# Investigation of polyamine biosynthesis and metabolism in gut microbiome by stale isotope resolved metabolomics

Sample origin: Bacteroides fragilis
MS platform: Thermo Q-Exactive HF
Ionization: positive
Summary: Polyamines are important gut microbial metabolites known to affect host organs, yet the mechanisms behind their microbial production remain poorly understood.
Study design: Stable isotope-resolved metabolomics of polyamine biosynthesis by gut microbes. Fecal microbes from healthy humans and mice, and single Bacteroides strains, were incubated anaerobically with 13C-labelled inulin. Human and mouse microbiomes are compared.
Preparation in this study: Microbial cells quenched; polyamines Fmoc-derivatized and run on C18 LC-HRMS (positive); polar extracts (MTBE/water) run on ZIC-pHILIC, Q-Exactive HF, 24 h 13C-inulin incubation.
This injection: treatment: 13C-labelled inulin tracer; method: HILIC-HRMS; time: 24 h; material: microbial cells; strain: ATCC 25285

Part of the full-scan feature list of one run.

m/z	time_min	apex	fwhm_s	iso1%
114.0915	20.57	4.6e5	5	-
101.0793	20.57	4.6e5	8	3
74.0970	20.59	4.5e5	1	-
59.0611	20.60	1.5e6	7	-
114.0915	20.63	4.8e5	7	-
59.0611	20.66	1.5e6	2	-
113.1075	20.68	5.0e5	7	-
74.0970	20.70	4.5e5	1	-
89.0794	20.70	2.8e5	1	-
59.0611	20.72	1.4e6	3	-
101.0797	20.72	4.0e5	1	-
89.0797	20.72	2.6e5	1	-
128.9535	20.73	4.6e5	7	-
74.0970	20.74	4.4e5	2	-
114.0915	20.75	4.3e5	2	-
130.1590	20.77	3.0e5	5	-
74.0970	20.78	4.9e5	3	-
59.0611	20.78	1.4e6	2	-
113.1075	20.78	5.0e5	6	-
130.0975	20.78	4.4e5	3	-
114.0915	20.81	4.6e5	2	-
130.0975	20.81	3.7e5	3	-
111.0919	20.82	4.6e5	2	-
74.0970	20.83	4.7e5	4	-
59.0611	20.83	1.4e6	2	-
101.0797	20.86	3.7e5	1	-
59.0611	20.87	1.3e6	1	-
113.1075	20.87	5.0e5	2	-
111.0919	20.87	4.7e5	2	-
114.0915	20.87	4.6e5	3	-
59.0611	20.89	1.3e6	1	-
128.9535	20.89	1.1e6	9	-
113.1075	20.89	4.7e5	1	-
114.0915	20.89	4.5e5	7	-
89.0795	20.90	2.7e5	3	-
111.0919	20.90	4.7e5	3	-
113.1075	20.91	5.0e5	3	-
74.0970	20.91	4.8e5	5	-
130.0975	20.91	3.5e5	4	-
59.0611	20.92	1.3e6	2	-
102.1280	20.93	3.2e6	1	0
62.9824	20.93	3.4e5	4	-
111.0919	20.93	4.6e5	2	-
59.0611	20.94	1.4e6	1	-
62.9824	20.95	3.7e5	1	-
64.0164	20.95	2.5e5	3	-
89.0794	20.95	2.7e5	4	-
62.9824	20.96	4.5e5	1	-
59.0611	20.97	1.3e6	2	-
111.0919	20.97	4.6e5	3	9
62.9824	20.97	5.5e5	2	-
113.1075	20.98	4.9e5	3	-
74.0970	20.98	4.5e5	3	-
130.0974	20.98	3.1e5	1	-
128.9535	20.98	2.6e6	2	-
130.1590	20.99	3.1e5	8	-
89.0798	20.99	2.5e5	1	-
234.0768	20.99	6.4e5	51	-
64.0164	20.99	3.0e5	4	4
130.0975	20.99	3.0e5	2	-
168.9458	21.00	8.3e5	4	1
62.9824	21.00	7.2e5	2	-
234.9175	21.00	4.0e5	12	3
